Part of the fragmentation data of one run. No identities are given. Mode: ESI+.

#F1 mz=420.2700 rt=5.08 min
86.0244 (131) 112.9616 (216) 119.9799 (161) 121.9945 (101) 130.9732 (999) 134.9653 (103) 148.9851 (709) 166.9977 (501) 179.0120 (319) 196.0419 (150) 211.1241 (232) 312.2406 (205) 331.9454 (101) 393.9656 (182)

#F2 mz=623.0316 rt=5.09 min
289.9302 (76) 331.9426 (130) 351.9496 (104) 393.9626 (248) 413.9691 (154) 415.9665 (119) 455.9823 (186) 457.9785 (60) 475.9892 (231) 477.9847 (388) 540.0031 (999) 541.0054 (98) 558.0157 (336) 623.0315 (839)

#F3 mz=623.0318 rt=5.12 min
289.9297 (77) 331.9428 (122) 351.9498 (99) 393.9628 (265) 413.9695 (171) 415.9657 (140) 455.9825 (229) 457.9776 (64) 475.9887 (240) 477.9848 (419) 540.0034 (999) 541.0057 (78) 558.0151 (366) 623.0317 (781)

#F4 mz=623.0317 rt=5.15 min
289.9303 (64) 331.9430 (125) 351.9497 (94) 393.9626 (231) 413.9707 (149) 415.9656 (140) 455.9814 (181) 457.9785 (62) 475.9881 (236) 477.9847 (375) 540.0035 (999) 541.0061 (99) 558.0146 (303) 623.0309 (783)

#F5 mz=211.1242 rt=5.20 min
70.0268 (628) 86.0616 (127) 98.0262 (741) 114.0608 (215) 122.0551 (82) 126.0500 (88) 127.0574 (88) 138.0991 (722) 153.0424 (120) 154.0480 (999) 155.1274 (80) 183.1271 (307) 194.0967 (96) 211.1239 (674)

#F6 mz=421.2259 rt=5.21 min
129.0730 (98) 130.9734 (999) 146.9553 (214) 148.9844 (514) 166.9981 (234) 211.1225 (91) 245.9258 (80) 289.9343 (124) 321.1313 (301) 393.9653 (119) 415.9653 (144) 419.1768 (369) 421.2277 (539)

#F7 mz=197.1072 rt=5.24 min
70.0264 (481) 72.0429 (120) 98.0256 (411) 100.0414 (90) 124.0830 (365) 125.0401 (67) 137.0478 (65) 141.1096 (98) 153.0392 (146) 154.0467 (999) 155.0555 (78) 169.1091 (380) 180.0751 (53) 197.1081 (530)

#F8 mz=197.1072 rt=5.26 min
70.0263 (352) 72.0443 (123) 91.0181 (62) 98.0271 (593) 100.0415 (102) 111.9988 (68) 124.0826 (606) 137.0433 (102) 141.1119 (172) 153.0397 (185) 154.0483 (999) 155.0526 (78) 169.1099 (149) 197.1074 (418)

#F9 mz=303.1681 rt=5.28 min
120.9828 (471) 136.9799 (506) 137.9825 (79) 138.9984 (64) 152.9771 (405) 153.9804 (64) 154.9938 (381) 156.9741 (78) 156.9921 (70) 170.9898 (999) 171.9915 (71) 221.0810 (87) 237.0785 (69) 245.1070 (71)

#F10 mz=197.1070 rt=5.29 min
70.0256 (408) 72.0419 (134) 98.0264 (527) 100.0450 (64) 109.0563 (68) 124.0827 (515) 136.0818 (53) 141.1108 (168) 148.9848 (59) 153.0399 (156) 154.0475 (999) 169.1105 (309) 180.0796 (68) 197.1069 (498)

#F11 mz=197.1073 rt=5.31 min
70.0269 (615) 72.0431 (126) 82.0270 (57) 98.0268 (522) 100.0413 (118) 111.9937 (142) 124.0825 (371) 125.0878 (59) 152.0821 (87) 153.0396 (250) 154.0478 (999) 169.1097 (356) 195.0910 (119) 197.1083 (536)

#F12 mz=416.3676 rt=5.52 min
148.9855 (112) 283.2484 (215) 284.2537 (67) 297.2660 (999) 298.2676 (191)

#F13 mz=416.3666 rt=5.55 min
245.9254 (49) 283.2485 (999) 284.2505 (250) 297.2671 (675) 298.2682 (213) 416.3613 (120)

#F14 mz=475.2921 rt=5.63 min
147.0922 (40) 174.9937 (25) 251.0301 (956) 252.0338 (188) 307.0965 (999) 308.1038 (151) 325.1114 (24) 363.1626 (682) 364.1649 (217) 365.1753 (42) 419.2283 (47) 420.2298 (25) 473.3337 (48)

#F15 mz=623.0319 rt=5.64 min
289.9299 (82) 331.9423 (124) 351.9497 (91) 393.9628 (246) 413.9702 (165) 415.9651 (134) 455.9814 (172) 457.9776 (60) 475.9889 (207) 477.9851 (341) 540.0037 (999) 541.0055 (94) 558.0150 (325) 623.0314 (806)

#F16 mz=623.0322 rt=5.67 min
289.9292 (65) 331.9423 (120) 351.9501 (82) 393.9632 (203) 413.9698 (124) 415.9674 (149) 455.9826 (222) 457.9797 (64) 475.9891 (227) 477.9845 (394) 540.0038 (999) 541.0071 (99) 558.0150 (318) 623.0317 (850)

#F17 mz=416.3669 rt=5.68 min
88.0383 (47) 114.0609 (65) 132.0734 (846) 133.0767 (88) 150.0848 (92) 251.0296 (318) 307.0955 (104) 311.2817 (999) 312.2853 (218) 313.2909 (64) 363.1604 (73) 416.3634 (155)

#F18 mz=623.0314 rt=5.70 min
289.9294 (72) 331.9432 (113) 351.9493 (78) 393.9624 (234) 413.9701 (133) 415.9655 (116) 455.9822 (205) 457.9785 (57) 475.9896 (223) 477.9846 (350) 540.0038 (999) 541.0068 (94) 558.0139 (320) 623.0322 (865)

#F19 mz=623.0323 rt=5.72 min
289.9305 (70) 331.9428 (125) 351.9503 (87) 393.9624 (244) 413.9705 (159) 415.9670 (150) 455.9830 (236) 457.9776 (70) 475.9886 (231) 477.9847 (401) 540.0038 (999) 541.0055 (94) 558.0151 (356) 623.0324 (915)

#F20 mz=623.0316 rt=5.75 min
289.9283 (65) 331.9430 (93) 351.9496 (86) 393.9634 (199) 413.9702 (138) 415.9653 (143) 455.9818 (163) 457.9780 (62) 475.9889 (202) 477.9843 (384) 540.0040 (999) 541.0065 (81) 558.0156 (315) 623.0316 (844)

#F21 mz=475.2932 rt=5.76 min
174.9939 (25) 251.0298 (999) 252.0351 (166) 269.0390 (30) 307.0970 (925) 308.0997 (206) 310.1079 (23) 363.1627 (621) 364.1655 (153) 365.1673 (23) 419.2282 (40)

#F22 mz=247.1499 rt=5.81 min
70.0263 (55) 98.0276 (170) 103.0202 (94) 120.0493 (237) 124.0569 (999) 148.0614 (164) 154.0476 (178) 165.0860 (57) 172.0845 (55)

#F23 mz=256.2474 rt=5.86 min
69.0316 (18) 88.0405 (103) 102.0585 (70) 116.0757 (56) 130.0947 (15) 144.1104 (38) 158.1322 (13) 186.1651 (20) 195.0920 (15) 200.1808 (26) 214.2063 (13) 256.2472 (999)

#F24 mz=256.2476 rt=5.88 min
67.0146 (33) 88.0396 (67) 102.0597 (105) 256.2463 (999)

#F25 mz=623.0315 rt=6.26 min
289.9309 (60) 331.9433 (131) 351.9501 (88) 393.9627 (231) 413.9710 (152) 415.9658 (143) 455.9831 (219) 457.9800 (63) 475.9905 (202) 477.9852 (390) 540.0035 (999) 541.0044 (84) 558.0154 (351) 623.0320 (895)

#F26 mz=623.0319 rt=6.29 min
289.9297 (72) 331.9427 (150) 351.9502 (97) 393.9625 (240) 413.9703 (169) 415.9669 (141) 455.9821 (222) 457.9789 (72) 475.9890 (258) 477.9839 (431) 540.0038 (999) 541.0076 (103) 558.0157 (338) 623.0320 (803)

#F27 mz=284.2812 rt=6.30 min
69.0300 (47) 81.0320 (45) 88.0410 (92) 102.0578 (136) 130.0913 (33) 284.2810 (999)

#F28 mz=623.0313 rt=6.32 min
289.9301 (59) 331.9424 (123) 351.9510 (94) 393.9634 (246) 413.9696 (125) 415.9655 (136) 455.9818 (187) 457.9784 (74) 475.9904 (217) 477.9848 (400) 540.0039 (999) 541.0063 (87) 558.0146 (330) 623.0317 (919)

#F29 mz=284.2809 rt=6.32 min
74.0227 (31) 83.0492 (50) 88.0403 (111) 102.0578 (121) 116.0740 (64) 121.0734 (30) 125.1053 (26) 139.0835 (32) 144.1149 (29) 186.1652 (26) 282.2126 (42) 284.2798 (999)

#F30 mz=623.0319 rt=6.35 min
289.9292 (65) 331.9433 (116) 351.9499 (96) 393.9622 (250) 413.9699 (156) 415.9664 (140) 455.9821 (216) 457.9803 (74) 475.9885 (215) 477.9857 (392) 540.0034 (999) 541.0062 (92) 558.0145 (326) 623.0313 (904)

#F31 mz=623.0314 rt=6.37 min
289.9288 (68) 331.9437 (115) 351.9491 (82) 393.9614 (234) 413.9697 (140) 415.9662 (123) 455.9817 (201) 457.9794 (56) 475.9879 (224) 477.9845 (371) 540.0035 (999) 541.0083 (89) 558.0148 (326) 623.0319 (830)

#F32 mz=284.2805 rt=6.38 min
88.0409 (124) 102.0585 (118) 116.0763 (61) 284.2812 (999)

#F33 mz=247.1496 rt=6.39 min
70.0257 (37) 83.0235 (50) 98.0246 (83) 103.0220 (52) 107.0275 (63) 120.0501 (157) 124.0570 (999) 125.0634 (50) 148.0607 (240) 153.0396 (65) 154.0456 (252) 165.0901 (53) 172.0913 (34)

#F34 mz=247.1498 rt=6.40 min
83.0247 (42) 107.0283 (164) 120.0504 (164) 124.0575 (999) 125.0583 (50) 148.0610 (244) 154.0481 (219) 165.0862 (78) 172.0883 (41)

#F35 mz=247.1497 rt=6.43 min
83.0224 (45) 91.0191 (32) 98.0256 (36) 107.0286 (50) 120.0509 (177) 124.0568 (999) 125.0586 (68) 148.0623 (186) 153.0397 (38) 154.0479 (93) 165.0888 (94)

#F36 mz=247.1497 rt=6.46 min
83.0241 (65) 98.0261 (70) 103.0225 (67) 107.0277 (101) 120.0497 (161) 124.0575 (999) 125.0595 (125) 148.0601 (350) 154.0455 (118) 165.0885 (103) 189.0894 (44) 245.1106 (43)

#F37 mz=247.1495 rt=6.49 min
70.0261 (62) 83.0231 (37) 103.0224 (34) 107.0276 (34) 120.0507 (244) 124.0575 (999) 125.0597 (33) 148.0606 (246) 154.0476 (111) 165.0881 (113)

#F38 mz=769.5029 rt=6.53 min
81.0345 (32) 123.0884 (34) 194.9799 (999) 196.9839 (56) 437.1842 (25) 575.5052 (134) 576.5043 (35) 579.5338 (54) 594.5431 (33) 597.4838 (77) 766.4632 (38) 767.4816 (47) 769.5056 (223)

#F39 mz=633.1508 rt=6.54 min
223.0442 (68) 225.0365 (75) 227.0116 (33) 284.9945 (75) 286.9907 (37) 299.0496 (188) 300.0501 (62) 301.0439 (128) 355.0602 (80) 356.0585 (71) 357.0579 (232) 358.0648 (49) 361.0144 (49) 633.1490 (999)

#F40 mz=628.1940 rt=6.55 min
223.0448 (555) 225.0251 (446) 266.9850 (147) 284.9963 (477) 285.9946 (137) 299.0478 (651) 300.0490 (146) 355.0597 (999) 356.0606 (423) 357.0580 (185) 359.0175 (366) 360.0164 (130) 371.0923 (181) 625.0377 (157)

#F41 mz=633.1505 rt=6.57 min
223.0450 (83) 224.0449 (46) 225.0285 (73) 225.0405 (76) 284.9968 (95) 286.9950 (89) 299.0489 (85) 301.0463 (81) 355.0587 (141) 356.0617 (85) 357.0574 (215) 358.0571 (68) 361.0226 (44) 633.1508 (999)

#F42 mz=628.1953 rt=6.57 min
167.0304 (96) 223.0445 (473) 224.0465 (98) 225.0252 (277) 266.9831 (113) 281.0384 (136) 284.9953 (459) 299.0493 (437) 300.0481 (133) 355.0600 (999) 356.0618 (383) 357.0578 (214) 359.0197 (264) 371.0901 (117)

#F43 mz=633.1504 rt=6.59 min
223.0439 (150) 224.0443 (62) 225.0259 (107) 284.9961 (121) 285.9957 (67) 286.9952 (76) 299.0483 (148) 300.0506 (71) 301.0470 (127) 355.0603 (138) 356.0622 (151) 357.0591 (339) 361.0162 (97) 633.1501 (999)

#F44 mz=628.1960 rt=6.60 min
167.0300 (116) 223.0445 (539) 225.0240 (338) 266.9847 (115) 281.0374 (179) 284.9942 (318) 299.0485 (553) 300.0510 (153) 355.0594 (999) 356.0606 (381) 357.0572 (191) 359.0186 (260) 371.0912 (117) 625.0354 (125)

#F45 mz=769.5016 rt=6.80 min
95.0512 (31) 137.1050 (24) 151.1233 (22) 194.9815 (999) 195.9860 (25) 198.9490 (40) 487.2384 (22) 575.5034 (130) 576.5063 (61) 579.5366 (47) 597.4852 (56) 766.4608 (24) 769.5073 (149)

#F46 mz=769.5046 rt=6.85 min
176.9670 (32) 194.9813 (999) 195.9828 (70) 299.2464 (24) 437.1912 (29) 575.5039 (129) 576.5031 (69) 579.5375 (27) 594.5596 (22) 597.4791 (50) 598.4908 (41) 766.4783 (42) 767.4763 (36) 769.5082 (169)

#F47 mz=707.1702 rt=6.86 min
223.0447 (130) 224.0477 (73) 284.9954 (75) 299.0481 (139) 300.0488 (87) 301.0485 (107) 355.0616 (200) 356.0602 (157) 357.0608 (195) 358.0556 (93) 359.0201 (93) 360.0216 (97) 361.0183 (91) 707.1696 (999)

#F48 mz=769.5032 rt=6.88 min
194.9813 (999) 195.9821 (25) 198.9529 (61) 575.5018 (162) 576.5048 (54) 577.4990 (36) 579.5405 (38) 580.5475 (26) 594.5445 (22) 597.4920 (57) 598.4910 (33) 601.5138 (31) 709.1732 (23) 769.4972 (162)

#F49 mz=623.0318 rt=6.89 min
289.9297 (59) 331.9427 (129) 351.9508 (79) 393.9627 (217) 413.9710 (142) 415.9653 (132) 455.9820 (196) 457.9786 (72) 475.9882 (222) 477.9847 (387) 540.0034 (999) 541.0045 (104) 558.0151 (326) 623.0315 (980)

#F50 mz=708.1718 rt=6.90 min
223.0442 (77) 224.0446 (54) 286.9914 (79) 299.0511 (89) 300.0500 (78) 301.0480 (49) 302.0472 (48) 355.0592 (56) 356.0591 (130) 357.0582 (148) 358.0610 (114) 361.0169 (96) 537.4802 (65) 708.1707 (999)

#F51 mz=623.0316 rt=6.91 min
289.9295 (63) 331.9434 (125) 351.9503 (94) 393.9628 (234) 413.9703 (132) 415.9659 (123) 455.9820 (221) 457.9778 (63) 475.9895 (232) 477.9844 (368) 540.0044 (999) 541.0063 (110) 558.0146 (326) 623.0317 (925)

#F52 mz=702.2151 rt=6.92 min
167.0316 (144) 223.0447 (489) 225.0239 (198) 284.9953 (306) 299.0487 (682) 300.0475 (155) 341.0073 (158) 355.0600 (999) 356.0610 (367) 357.0568 (251) 359.0186 (564) 360.0208 (181) 371.0904 (210) 429.0805 (187)

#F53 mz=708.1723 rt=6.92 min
225.0395 (52) 299.0497 (70) 301.0466 (58) 355.0590 (66) 356.0614 (131) 357.0582 (176) 358.0568 (62) 359.0199 (66) 360.0190 (53) 361.0168 (70) 537.4875 (53) 563.5090 (49) 564.5004 (64) 708.1711 (999)

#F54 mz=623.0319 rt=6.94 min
289.9298 (68) 331.9428 (104) 351.9503 (102) 393.9631 (219) 413.9701 (147) 415.9657 (153) 455.9815 (203) 457.9786 (51) 475.9886 (227) 477.9846 (391) 540.0035 (999) 541.0067 (89) 558.0142 (331) 623.0324 (804)

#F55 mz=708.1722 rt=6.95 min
225.0395 (55) 226.0242 (41) 286.9960 (43) 299.0514 (75) 301.0458 (90) 355.0609 (77) 356.0563 (71) 357.0584 (149) 358.0624 (81) 359.0149 (55) 361.0143 (77) 374.0928 (43) 537.4853 (46) 708.1711 (999)

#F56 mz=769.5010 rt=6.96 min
135.0884 (34) 176.9675 (49) 194.9815 (999) 195.9846 (63) 196.9860 (31) 237.2029 (31) 339.2817 (28) 575.4984 (109) 576.5101 (57) 597.4869 (81) 598.4844 (34) 766.4790 (33) 767.4830 (30) 769.5021 (146)

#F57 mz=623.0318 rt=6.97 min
289.9301 (84) 331.9429 (124) 351.9509 (76) 393.9632 (241) 413.9700 (161) 415.9662 (130) 455.9823 (218) 457.9785 (64) 475.9895 (245) 477.9855 (415) 540.0038 (999) 541.0063 (97) 558.0150 (334) 623.0319 (885)

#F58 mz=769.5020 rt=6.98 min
176.9675 (25) 194.9812 (999) 195.9850 (58) 575.5065 (129) 576.5107 (90) 577.4989 (36) 594.5523 (27) 597.4822 (54) 598.4946 (35) 766.4773 (41) 769.4998 (126)

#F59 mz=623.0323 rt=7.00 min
289.9302 (71) 331.9422 (129) 351.9513 (82) 393.9624 (184) 413.9691 (158) 415.9659 (143) 455.9823 (213) 457.9785 (68) 475.9889 (251) 477.9854 (393) 540.0036 (999) 541.0068 (94) 558.0150 (322) 623.0316 (869)

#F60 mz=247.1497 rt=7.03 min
70.0263 (22) 83.0249 (28) 103.0180 (28) 107.0292 (112) 120.0504 (102) 121.0546 (31) 124.0568 (999) 125.0595 (72) 148.0598 (304) 149.0626 (42) 154.0472 (111) 165.0875 (85) 166.0894 (32) 189.0919 (22)

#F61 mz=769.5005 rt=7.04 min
194.9814 (999) 195.9846 (45) 198.9516 (33) 487.2428 (26) 575.5007 (139) 576.5106 (94) 579.5338 (49) 597.4851 (54) 598.4870 (48) 766.4929 (44) 769.4998 (219)

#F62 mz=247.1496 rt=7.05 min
83.0244 (36) 98.0248 (37) 107.0274 (66) 120.0500 (88) 124.0571 (999) 125.0603 (61) 148.0609 (225) 149.0605 (28) 154.0483 (79) 165.0894 (111) 189.0906 (29)

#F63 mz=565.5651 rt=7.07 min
281.2817 (169) 282.2647 (948) 283.2673 (219) 284.2762 (46) 299.2917 (235) 300.2950 (31) 309.3131 (188) 310.2987 (999) 311.3019 (320) 312.3023 (38) 327.3244 (209) 328.3341 (25) 547.5588 (21) 565.5654 (30)

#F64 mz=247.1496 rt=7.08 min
83.0230 (70) 98.0295 (32) 107.0270 (86) 120.0507 (68) 124.0576 (999) 125.0585 (26) 148.0599 (190) 153.0415 (20) 154.0459 (75) 165.0900 (102)

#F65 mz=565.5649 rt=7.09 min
95.0504 (31) 281.2814 (163) 282.2653 (961) 283.2680 (207) 284.2737 (62) 299.2939 (184) 300.2928 (63) 309.3148 (208) 310.2983 (999) 311.2997 (206) 312.3051 (41) 327.3248 (159) 328.3284 (53) 565.5605 (55)

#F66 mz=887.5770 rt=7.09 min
299.2455 (27) 300.2479 (16) 365.0962 (5) 384.7323 (5) 524.4708 (7) 645.3463 (105) 646.3528 (29) 647.3641 (6) 887.5763 (999)

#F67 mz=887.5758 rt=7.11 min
299.2459 (24) 300.2491 (15) 524.4738 (8) 645.3462 (94) 646.3502 (30) 647.3516 (7) 887.5756 (999)

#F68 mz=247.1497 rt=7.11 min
83.0235 (51) 103.0205 (32) 107.0270 (129) 120.0500 (84) 124.0572 (999) 125.0608 (42) 148.0596 (241) 149.0618 (25) 154.0479 (90) 165.0885 (89) 189.0905 (51)

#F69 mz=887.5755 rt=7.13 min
299.2441 (22) 300.2489 (10) 524.4740 (7) 645.3484 (92) 646.3517 (27) 647.3575 (6) 887.5755 (999)

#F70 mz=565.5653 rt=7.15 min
281.2822 (187) 282.2652 (898) 283.2682 (181) 284.2751 (31) 299.2940 (168) 300.2970 (35) 309.3139 (177) 310.2979 (999) 311.3025 (234) 312.3087 (47) 327.3252 (215) 328.3271 (48) 565.5708 (40)

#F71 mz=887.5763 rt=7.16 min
190.8786 (6) 299.2437 (23) 523.4684 (9) 524.4733 (7) 525.4751 (6) 645.3472 (94) 646.3491 (46) 647.3531 (15) 887.5741 (999)

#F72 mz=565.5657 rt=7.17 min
281.2805 (171) 282.2658 (960) 283.2681 (220) 284.2762 (32) 299.2924 (211) 300.2942 (62) 309.3133 (153) 310.2984 (999) 311.3003 (211) 327.3254 (186) 328.3282 (45) 565.5643 (57)

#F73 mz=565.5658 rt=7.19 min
281.2808 (185) 282.2655 (997) 283.2682 (224) 284.2751 (38) 299.2935 (207) 300.2928 (26) 309.3137 (191) 310.2988 (999) 311.3017 (262) 312.3081 (26) 327.3266 (160) 328.3286 (64) 565.5633 (43)

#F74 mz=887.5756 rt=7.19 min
299.2470 (16) 300.2516 (20) 347.0885 (6) 523.4688 (6) 645.3439 (114) 646.3524 (17) 647.3567 (11) 887.5770 (999)

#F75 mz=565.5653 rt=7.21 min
281.2812 (152) 282.2647 (968) 283.2682 (253) 284.2752 (34) 299.2929 (196) 300.2958 (51) 309.3145 (187) 310.2981 (999) 311.3009 (283) 312.3082 (34) 327.3253 (183) 328.3290 (50) 565.5659 (45)

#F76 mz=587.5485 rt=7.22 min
475.1760 (18) 558.0167 (21) 585.4514 (12) 586.0348 (8) 587.5471 (999)

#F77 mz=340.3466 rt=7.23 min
97.0667 (47) 109.0715 (40) 114.0585 (50) 116.0765 (48) 134.0669 (44) 256.2517 (38) 284.2878 (49) 296.3205 (45) 338.2751 (60) 338.3287 (116) 340.3467 (999)

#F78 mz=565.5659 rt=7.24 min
281.2819 (144) 282.2654 (901) 283.2681 (212) 284.2771 (22) 299.2923 (179) 300.2965 (41) 309.3139 (152) 310.2976 (999) 311.3004 (250) 312.3066 (31) 327.3245 (164) 328.3288 (64) 565.5646 (46)

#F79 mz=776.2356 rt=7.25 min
223.0450 (341) 225.0248 (111) 281.0359 (107) 284.9963 (265) 299.0490 (469) 300.0492 (171) 355.0603 (999) 356.0612 (345) 357.0583 (221) 359.0192 (353) 360.0197 (120) 371.0908 (304) 372.0926 (121) 429.0819 (210)

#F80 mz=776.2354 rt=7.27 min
223.0442 (313) 225.0242 (132) 281.0372 (141) 284.9955 (267) 299.0491 (477) 300.0497 (128) 355.0602 (999) 356.0604 (331) 357.0580 (249) 359.0194 (395) 360.0190 (116) 371.0918 (289) 372.0926 (133) 429.0824 (196)

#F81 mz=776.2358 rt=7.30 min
223.0445 (252) 225.0250 (152) 281.0381 (109) 284.9965 (306) 299.0482 (493) 300.0504 (118) 341.0071 (102) 355.0600 (999) 356.0609 (306) 357.0585 (214) 359.0201 (381) 360.0184 (134) 371.0913 (218) 429.0818 (208)

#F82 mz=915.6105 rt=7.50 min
299.2495 (23) 300.2478 (11) 327.2764 (10) 328.2824 (21) 552.5021 (16) 645.3516 (67) 673.3820 (35) 915.6055 (999)

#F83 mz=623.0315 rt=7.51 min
289.9286 (69) 331.9444 (117) 351.9504 (82) 393.9619 (220) 413.9696 (147) 415.9662 (138) 455.9826 (200) 457.9775 (55) 475.9893 (220) 477.9849 (385) 540.0039 (999) 541.0055 (94) 558.0152 (325) 623.0320 (791)

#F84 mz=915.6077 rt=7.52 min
194.9849 (7) 196.9700 (6) 299.2471 (11) 300.2456 (24) 327.2837 (11) 328.2781 (7) 552.5112 (15) 645.3447 (83) 646.3450 (26) 647.3713 (6) 673.3764 (36) 674.3856 (10) 915.6064 (999)

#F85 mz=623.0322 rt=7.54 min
289.9309 (63) 331.9434 (111) 351.9496 (83) 393.9626 (211) 413.9692 (140) 415.9647 (141) 455.9822 (193) 457.9788 (63) 475.9902 (221) 477.9855 (385) 540.0035 (999) 541.0079 (95) 558.0151 (316) 623.0320 (905)

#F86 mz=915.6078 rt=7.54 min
84.9909 (6) 145.0227 (7) 194.9834 (5) 299.2455 (16) 300.2488 (9) 301.2446 (6) 327.2774 (16) 552.5129 (8) 645.3456 (96) 646.3514 (20) 647.3477 (10) 673.3799 (24) 674.3887 (9) 915.6078 (999)

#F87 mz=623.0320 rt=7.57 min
289.9295 (71) 331.9427 (131) 351.9501 (87) 393.9623 (256) 413.9714 (161) 415.9650 (151) 455.9826 (213) 457.9766 (81) 475.9888 (225) 477.9854 (380) 540.0031 (999) 541.0064 (97) 558.0146 (343) 623.0320 (842)

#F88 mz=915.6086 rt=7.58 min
328.2809 (21) 645.3472 (76) 646.3522 (25) 647.3477 (17) 673.3782 (44) 674.3955 (14) 915.6074 (999)

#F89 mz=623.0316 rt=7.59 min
289.9304 (57) 331.9433 (111) 351.9503 (73) 393.9633 (203) 413.9689 (146) 415.9662 (144) 455.9825 (191) 457.9788 (78) 475.9887 (216) 477.9851 (420) 540.0035 (999) 541.0070 (110) 558.0145 (356) 623.0317 (814)

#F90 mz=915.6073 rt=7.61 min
327.2811 (11) 645.3426 (68) 646.3624 (16) 673.3770 (47) 674.3846 (24) 855.2150 (18) 856.2009 (12) 915.6064 (999)

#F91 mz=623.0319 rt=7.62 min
289.9299 (65) 331.9423 (121) 351.9507 (98) 393.9626 (228) 413.9700 (127) 415.9647 (140) 455.9832 (162) 457.9770 (66) 475.9890 (230) 477.9857 (400) 540.0043 (999) 541.0065 (102) 558.0155 (343) 623.0324 (853)

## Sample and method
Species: Staphylococcus sp.
Acquired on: impact HD
Medium: TSB
Material: culture extract of skin isolate
Setting: human skin isolate
Extract: SPE HLB, 100% MeOH elution
Study: Human Skin Microbiome Isolates
Accession: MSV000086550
